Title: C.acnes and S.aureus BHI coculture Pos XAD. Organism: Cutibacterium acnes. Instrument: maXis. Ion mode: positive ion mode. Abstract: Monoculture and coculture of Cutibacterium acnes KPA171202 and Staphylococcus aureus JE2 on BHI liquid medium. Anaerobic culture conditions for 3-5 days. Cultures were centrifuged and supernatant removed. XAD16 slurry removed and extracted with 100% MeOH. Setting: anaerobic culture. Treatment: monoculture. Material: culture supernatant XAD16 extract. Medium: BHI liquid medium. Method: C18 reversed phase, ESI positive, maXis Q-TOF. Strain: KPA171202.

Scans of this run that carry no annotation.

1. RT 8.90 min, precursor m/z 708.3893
147.0761 11
155.0814 5
169.1314 7
187.1135 9
213.1582 5
225.1608 6
226.1234 7
229.1440 5
229.1628 9
241.1513 8
244.1288 100
245.1305 21
333.1345 5
338.2051 8
360.1837 6
366.1955 12
421.1467 6
578.2142 5

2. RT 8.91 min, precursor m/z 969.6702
118.0910 3
120.0770 3
165.0529 3
187.1077 3
211.1443 6
230.1125 4
244.1269 6
283.1013 3
542.2111 4
638.3810 3
781.3366 3
923.4504 3
925.4514 3
966.4587 3
966.9630 3
967.4745 5
967.6699 4
969.6699 100

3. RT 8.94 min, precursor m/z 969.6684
117.0894 4
203.1038 3
230.1082 2
244.1287 2
298.0614 2
311.1765 2
326.1949 3
339.2140 2
433.2039 2
466.2102 2
497.2582 3
544.2678 2
553.2119 2
810.3653 2
967.3942 3
967.4714 3
967.6255 5
969.6718 100

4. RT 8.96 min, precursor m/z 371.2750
129.0704 4
144.0472 6
166.0809 7
177.1694 5
184.1104 5
192.1001 4
200.0719 4
209.1298 4
211.0831 6
229.0594 12
235.1433 4
247.2099 4
259.0571 5
316.2348 4
319.1656 4
341.1075 5
369.1095 5
371.2764 100

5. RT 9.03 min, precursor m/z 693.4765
126.0530 1
138.0539 2
168.0649 2
171.0809 1
183.1493 1
186.0742 1
204.0865 1
223.0984 1
229.1513 2
230.1147 1
321.2379 1
324.1671 1
327.2458 1
369.1293 1
391.1130 2
392.1025 1
447.1740 1
693.4760 100

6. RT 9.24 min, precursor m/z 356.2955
96.9967 55
101.0412 30
119.0322 31
119.0496 46
130.0508 24
132.0565 28
133.0677 100
149.0638 27
162.9907 27
165.0994 23
169.1053 27
189.1267 35
227.1026 35
241.1156 39
241.1505 26
244.1346 24
309.2269 46
315.2652 42

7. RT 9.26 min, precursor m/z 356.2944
119.0523 100
119.0872 16
125.0752 16
127.0555 18
130.0512 16
131.0522 20
133.0678 32
137.0583 23
147.0827 30
149.0646 18
154.0660 17
155.0471 15
165.0906 21
169.1263 22
169.1722 19
241.1147 28
244.1273 37
267.0807 16

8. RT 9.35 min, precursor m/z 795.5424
166.0845 3
199.0992 4
229.1494 3
230.1609 3
244.1277 8
344.1809 3
350.1172 3
367.1400 3
367.1917 3
437.1970 5
458.1341 3
561.2747 3
606.2774 3
757.5374 3
792.3603 3
793.3304 3
793.3708 3
795.5448 100

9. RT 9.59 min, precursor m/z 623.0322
289.9412 5
331.9516 14
333.9487 4
393.9689 17
395.9602 4
413.9760 11
415.9688 13
455.9883 15
457.9846 7
475.9920 17
477.9884 37
540.0046 92
541.0101 10
558.0184 31
559.0211 4
619.4374 10
620.4410 10
623.0333 100

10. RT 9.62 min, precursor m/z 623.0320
289.9463 7
331.9529 15
351.9583 7
353.9525 6
373.9648 8
393.9697 19
413.9742 19
415.9731 15
455.9877 22
475.9940 26
477.9895 34
540.0072 100
541.0070 11
558.0184 25
559.0204 7
619.4385 11
620.4418 10
623.0330 99

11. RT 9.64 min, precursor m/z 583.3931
115.0762 6
117.0908 21
133.0866 6
175.1360 10
233.1754 20
234.0137 11
295.1529 5
313.1985 11
319.1311 5
342.1720 5
371.1617 6
406.0981 5
423.1898 6
429.2810 6
580.2770 5
581.2432 6
581.2913 7
583.3909 100

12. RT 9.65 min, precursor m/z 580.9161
117.0919 51
171.0792 28
175.1323 51
229.1540 37
233.1801 50
255.1619 26
296.2960 24
310.0981 24
311.2581 59
328.2184 28
331.2097 35
356.2835 29
389.2507 54
423.2043 40
487.3348 47
577.4254 100
579.2862 40
579.3239 30

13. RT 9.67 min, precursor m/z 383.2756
112.0778 11
126.0922 10
146.0537 7
174.0899 7
180.1003 10
183.1146 9
225.1597 10
226.1616 9
234.1166 13
236.1258 14
263.0995 15
279.1730 14
291.1695 50
292.1681 11
293.1874 8
336.2210 46
381.2830 40
383.2751 100

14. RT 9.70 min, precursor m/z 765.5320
133.0804 2
184.0774 2
196.1069 2
229.1541 2
240.1236 2
244.1211 2
250.0258 2
253.1235 2
273.1564 2
311.2461 2
422.2712 2
437.1956 3
521.2586 2
523.2065 2
762.3820 3
763.2978 2
763.3600 2
765.5333 100

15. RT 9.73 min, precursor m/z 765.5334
133.0894 2
231.0947 2
251.0367 1
256.0363 1
293.1524 2
312.2538 2
324.1673 2
326.2037 3
391.1878 2
437.1975 3
440.1335 1
458.1311 2
520.1666 1
588.5645 2
635.1995 1
762.3372 2
763.3840 2
765.5312 100

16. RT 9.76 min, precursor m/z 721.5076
111.0568 1
133.0849 1
148.0596 1
221.0504 1
229.1493 1
231.1124 1
234.0151 1
273.0802 1
386.1250 1
437.1862 1
440.1950 1
487.2451 1
504.3134 1
558.2509 1
589.4346 1
718.4246 1
719.3842 1
721.5070 100

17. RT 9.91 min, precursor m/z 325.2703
107.0487 5
115.0769 4
120.0891 4
146.0598 5
159.1101 6
175.0959 4
185.0687 24
186.0917 5
196.1224 5
209.1323 5
213.0642 10
250.1555 4
258.1230 4
278.1541 7
279.1680 4
280.1576 4
281.1018 6
325.2700 100

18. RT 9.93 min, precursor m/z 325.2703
96.0477 4
158.0867 4
167.0551 5
169.0946 5
177.1246 5
179.1004 4
185.0710 17
199.1062 5
200.1140 5
210.0728 4
213.0641 12
278.1602 5
282.3094 7
283.1550 5
295.1982 6
323.1474 6
323.1911 9
325.2715 100

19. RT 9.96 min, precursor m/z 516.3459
119.0944 4
157.1222 10
187.1066 4
221.0935 5
225.1139 4
237.1219 3
245.0966 4
245.1435 4
267.1224 4
295.1817 7
326.1458 4
331.2115 4
353.2312 6
356.1708 4
365.1658 5
389.2629 4
457.3499 5
516.3443 100

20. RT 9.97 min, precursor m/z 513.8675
133.0858 16
145.0847 22
157.1223 100
215.1658 24
217.1201 18
245.1067 23
256.2635 73
284.2655 17
295.1863 16
336.2205 15
371.2344 25
429.2803 31
457.3407 21
505.3083 15
506.3512 15
511.2057 26
511.3857 32
512.2184 21

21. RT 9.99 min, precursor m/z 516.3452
119.0862 4
157.1234 8
158.1240 5
176.0693 5
221.1006 4
245.0938 5
275.1419 5
279.1692 5
358.1877 7
373.2450 5
383.1838 5
411.2639 5
433.2382 5
457.3473 8
487.3192 5
513.5066 4
514.2433 6
516.3427 100

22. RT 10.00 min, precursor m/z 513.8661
103.0146 16
157.1233 100
158.1258 17
175.1324 17
209.0830 16
241.0643 18
245.1101 21
256.2637 38
283.2591 18
323.0052 16
340.0804 30
371.2379 24
429.2773 25
457.3459 21
511.2250 22
511.3493 27
511.3913 29
512.2618 19

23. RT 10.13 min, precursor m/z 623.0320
289.9410 8
329.9575 9
331.9506 10
351.9597 13
353.9544 7
373.9646 8
391.9796 6
393.9734 27
413.9751 17
415.9695 14
416.9664 7
455.9860 18
475.9958 23
477.9864 34
540.0054 95
541.0127 11
558.0166 31
623.0320 100

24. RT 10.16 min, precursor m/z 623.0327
289.9432 6
290.9242 5
331.9483 11
351.9548 8
353.9604 4
393.9698 15
395.9681 4
413.9775 10
415.9703 14
455.9857 23
457.9854 7
475.9970 16
477.9910 40
478.9840 4
540.0045 82
541.0093 11
558.0165 30
623.0303 100

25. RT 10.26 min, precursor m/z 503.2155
120.0802 6
131.0658 6
156.0768 7
183.0914 32
184.0746 70
185.0749 10
188.0690 7
199.1101 8
209.0564 11
229.0951 100
230.1006 15
237.0518 24
294.0843 7
311.1269 8
461.2687 7
485.3086 10
500.2806 9
501.3744 17

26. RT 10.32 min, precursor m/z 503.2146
183.0944 18
184.0760 70
185.0800 9
188.0682 16
201.1045 5
209.0509 6
229.0966 100
230.0993 26
237.0492 10
255.1656 5
257.0854 7
265.1367 5
294.1234 5
312.1490 6
462.2832 5
500.2305 4
500.2818 5
501.3750 8

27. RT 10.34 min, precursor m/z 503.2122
148.0609 7
170.0609 7
183.0903 16
184.0739 73
188.0727 5
209.0548 10
214.0867 5
229.0977 100
230.0999 11
237.0581 5
238.0551 6
241.1334 6
311.1365 4
461.2767 5
462.2617 5
485.3058 6
501.3350 7
501.3814 8

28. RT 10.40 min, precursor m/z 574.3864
157.1204 10
215.1603 6
247.1119 3
273.2050 4
313.1961 3
325.0965 3
353.2297 3
370.1720 3
371.2360 4
392.2149 4
404.1575 3
429.2792 10
437.1892 5
447.2845 3
469.3179 3
572.2145 3
572.2645 3
574.3884 100

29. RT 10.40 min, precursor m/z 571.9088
115.0752 11
157.1221 100
170.0585 18
177.1147 19
215.1673 17
230.1079 10
233.1710 9
284.2871 9
312.3173 9
347.1599 12
371.2373 13
389.2531 11
407.1059 8
408.1338 11
569.1714 19
569.2281 17
570.1932 9
570.2951 9

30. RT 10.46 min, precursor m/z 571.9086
115.0762 43
157.1228 100
158.1279 13
215.1623 36
233.1765 22
311.2930 13
313.1967 14
371.2421 26
429.2841 26
460.2462 12
487.3147 15
551.1384 14
568.5672 51
569.2352 21
569.2935 22
569.5630 51
570.1832 14
570.2413 15

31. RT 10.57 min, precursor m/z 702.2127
167.0540 20
223.0635 45
225.0411 42
281.0492 16
285.0100 33
286.0082 15
299.0617 67
300.0600 19
301.0625 17
303.0226 17
355.0696 100
356.0705 24
357.0676 26
359.0294 98
371.1016 26
373.0821 16
429.0860 25
430.0900 14

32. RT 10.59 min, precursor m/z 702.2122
167.0527 27
223.0622 92
224.0645 14
225.0387 27
281.0489 12
285.0092 35
286.0116 11
299.0604 78
301.0619 16
303.0160 17
355.0680 100
356.0688 40
359.0288 58
360.0300 28
361.0336 14
371.0966 17
373.0816 21
429.0858 32

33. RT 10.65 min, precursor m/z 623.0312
245.9321 6
289.9409 7
291.9370 5
331.9518 12
351.9569 8
393.9713 17
395.9737 8
413.9802 11
415.9734 14
455.9894 14
475.9922 26
477.9880 34
478.9810 5
539.9523 6
540.0052 71
541.0062 8
558.0143 27
623.0314 100

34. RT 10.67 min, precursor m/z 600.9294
99.0819 16
115.0774 36
157.1217 100
175.1343 12
177.1168 14
203.1370 10
206.1393 11
215.1653 24
233.1798 32
353.2332 13
371.2383 25
389.2551 21
429.2847 25
543.3267 17
563.3698 15
586.3996 14
598.2183 11
599.2068 11

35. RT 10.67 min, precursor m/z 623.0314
245.9344 5
331.9517 13
351.9597 12
353.9494 9
391.9799 7
393.9669 27
413.9748 11
415.9725 19
435.9720 5
455.9836 16
457.9843 5
475.9914 20
477.9874 25
540.0057 86
541.0054 14
558.0132 35
559.0151 6
623.0280 100

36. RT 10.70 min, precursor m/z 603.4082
115.0716 2
157.1215 12
206.1363 3
215.1643 4
229.1528 2
235.1526 2
255.1522 2
283.1412 2
295.1905 2
353.2238 3
371.2391 2
429.2784 4
469.3186 2
487.3250 3
528.3650 2
601.1989 2
601.5297 6
603.4092 100

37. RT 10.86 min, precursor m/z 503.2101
130.0670 12
144.0809 6
146.0597 9
159.0887 8
176.0623 7
183.0903 8
184.0759 68
185.0768 7
185.1085 6
188.0749 7
199.1052 7
211.0854 13
229.0965 100
230.1040 17
255.1521 10
328.1668 7
346.1438 6
501.3743 6

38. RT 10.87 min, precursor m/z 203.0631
97.0255 6
121.0780 5
130.0663 5
131.0668 5
136.0247 5
137.9998 6
154.9945 6
156.1720 9
159.0897 6
162.0621 7
164.0424 5
186.0964 5
188.0435 19
201.0426 5
201.1382 6
203.0649 100

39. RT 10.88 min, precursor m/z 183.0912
96.0431 6
107.0890 7
110.0705 4
115.0560 14
116.9718 8
129.0702 6
133.0424 5
135.0921 5
140.0683 10
168.0652 5
183.0894 100

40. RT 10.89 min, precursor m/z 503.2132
130.0664 6
146.0597 7
175.1020 5
182.0813 4
183.0930 13
184.0755 53
211.0854 6
216.0305 4
229.0959 100
230.0988 19
251.1364 4
254.1368 4
257.0960 4
311.1329 4
342.1344 4
355.0589 5
411.2188 4
437.1878 5

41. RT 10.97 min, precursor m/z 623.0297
157.1226 9
289.9383 8
331.9471 10
351.9630 7
373.9629 12
393.9672 25
413.9699 12
413.9905 13
414.9590 8
415.9675 10
455.9866 28
457.9821 11
475.9894 21
477.9892 27
540.0037 100
541.0087 8
558.0183 35
623.0325 75

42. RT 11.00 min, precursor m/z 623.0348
125.9907 7
289.9417 12
290.9275 9
333.9446 8
351.9506 12
393.9691 28
413.9829 15
416.9671 13
455.9800 16
457.9754 8
475.9969 27
477.9871 39
494.0018 7
540.0053 93
541.0079 21
558.0215 45
559.0312 7
623.0309 100

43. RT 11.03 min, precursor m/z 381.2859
112.0755 17
126.0901 13
157.1300 9
178.0842 6
179.0922 9
180.1016 13
206.1230 13
208.1377 10
220.1351 9
225.1592 18
234.1125 54
236.1286 9
279.1716 12
291.1708 66
293.1800 14
336.2315 70
337.2338 16
381.2847 100

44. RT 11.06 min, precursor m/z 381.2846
112.0777 16
126.0931 14
178.0847 19
180.1000 9
182.1209 8
206.1188 17
225.1602 14
234.1105 57
235.1176 10
236.1221 12
263.1432 10
265.1534 10
279.1695 17
291.1676 55
292.1717 7
336.2261 78
337.2307 29
381.2879 100

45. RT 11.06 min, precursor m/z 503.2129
130.0634 12
142.0691 5
149.0687 4
183.0907 25
184.0759 48
188.0730 11
199.1053 5
202.0442 5
211.0828 8
217.1086 5
229.0972 100
230.1010 14
231.0959 6
232.1161 4
235.1078 9
257.0945 7
500.2822 6
501.3426 6

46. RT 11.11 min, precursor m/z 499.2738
129.0686 6
130.0654 7
158.0214 6
177.0480 6
184.0773 16
188.0633 7
193.1004 6
195.1158 8
211.0364 7
229.0992 22
234.0391 6
254.1524 6
257.0936 8
268.1343 6
315.1670 6
409.2524 9
437.1961 6
499.2747 100

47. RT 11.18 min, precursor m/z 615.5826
150.1304 6
247.1032 8
248.0743 6
283.1064 6
283.1494 5
357.1281 9
387.1207 5
416.0474 5
437.1886 6
451.2424 7
553.2145 5
556.2655 5
559.5148 19
575.2485 6
613.4279 5
615.5768 100

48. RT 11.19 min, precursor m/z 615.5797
132.0995 5
197.1209 8
245.1692 6
246.1487 6
305.1713 5
313.1187 5
322.2058 5
350.9998 6
351.1800 5
356.1028 7
358.1733 6
368.0976 6
379.0516 6
474.1516 6
481.2772 6
502.2630 5
559.5092 23
615.5777 100

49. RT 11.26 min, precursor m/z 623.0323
125.9927 11
248.9824 8
287.9534 9
289.9447 11
329.9559 9
331.9510 14
351.9631 20
393.9708 19
413.9815 7
416.9589 6
455.9861 8
475.9894 15
477.9893 49
540.0064 65
541.0173 11
558.0228 23
559.0417 7
623.0311 100

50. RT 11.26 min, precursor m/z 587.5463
166.0504 5
185.0413 4
191.1428 5
240.1315 4
249.0576 4
251.1371 4
261.0294 5
284.0793 4
286.0686 6
358.1667 4
367.3394 4
429.1274 4
432.1655 4
441.2352 4
460.2878 5
570.2534 4
585.2687 5
587.5496 100

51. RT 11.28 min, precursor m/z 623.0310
245.9374 10
247.9328 12
283.9178 8
287.9501 10
289.9351 11
311.9478 9
353.9485 9
373.9694 8
393.9661 14
415.9746 13
455.9953 13
458.0014 8
475.9982 21
477.9865 29
540.0042 71
541.0108 23
558.0143 33
623.0325 100

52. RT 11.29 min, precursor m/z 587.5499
170.0687 3
226.0777 4
227.0660 3
239.1032 4
283.0147 3
311.0749 4
382.1467 4
395.1884 4
487.0946 3
531.2453 3
587.5474 100

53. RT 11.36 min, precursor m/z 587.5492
185.1196 6
193.0885 5
205.0916 6
217.1232 6
227.0992 7
238.0878 5
273.0587 5
282.1063 5
283.1187 6
306.2123 5
313.0325 8
324.1583 6
330.1024 6
381.1820 6
448.1704 5
500.0780 5
585.2819 5
587.5433 100

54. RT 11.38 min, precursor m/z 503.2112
128.0684 5
130.0653 8
144.0830 5
180.0987 6
183.0914 25
184.0752 49
185.0760 6
188.0685 13
229.0958 100
230.0946 7
257.0900 5
279.0357 5
284.1469 5
329.1723 5
392.1153 9
410.2051 11
411.1967 6
501.3735 6

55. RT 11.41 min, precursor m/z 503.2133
115.0538 3
130.0631 5
183.0933 11
184.0750 38
185.0747 4
188.0699 4
199.1027 4
229.0968 100
230.1000 14
283.1447 4
289.1080 3
339.1245 5
346.1016 5
375.1157 3
387.1742 4
394.1729 4
437.1881 5
501.3734 6

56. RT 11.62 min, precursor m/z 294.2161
114.1245 6
115.0785 6
120.9561 8
125.0694 28
136.1091 8
137.0702 12
162.0913 7
164.1085 14
193.1318 27
221.1590 29
222.1691 19
247.1453 35
248.1466 12
249.1562 100
250.1629 19
254.2741 6
292.2049 8
294.2167 51

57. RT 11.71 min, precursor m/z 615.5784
130.0695 5
152.0200 5
173.0326 5
217.0273 6
247.1095 7
251.0305 5
259.0645 5
260.0791 5
275.0508 5
289.0528 5
331.1228 5
333.1009 5
337.1379 5
363.1336 6
376.1598 7
454.1309 5
480.1144 5
615.5771 100

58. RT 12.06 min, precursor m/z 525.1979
170.0386 16
191.0796 9
251.0771 20
252.0810 8
269.1089 100
295.0912 61
303.0953 9
306.1624 28
323.1401 11
352.1668 17
452.1840 25
453.1789 19
481.1594 9
481.2088 61
482.1996 20
522.5960 15
523.2075 10
525.1943 39

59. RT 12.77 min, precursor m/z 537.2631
104.9926 6
132.9887 10
159.0135 6
160.9819 15
175.0324 17
221.0023 16
282.2711 15
287.1971 23
288.1324 7
288.2043 7
295.0406 8
359.2162 6
420.1483 5
450.0753 5
477.2415 12
519.2582 10
520.2523 8
537.2621 100

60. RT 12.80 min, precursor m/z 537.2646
132.9967 7
160.9812 18
221.0038 11
225.1663 7
281.2939 6
282.2821 12
283.2761 6
287.1941 21
288.1975 13
295.0387 7
299.3055 7
361.2476 7
424.1262 7
476.2100 7
477.2430 13
519.2579 7
535.3060 9
537.2673 100
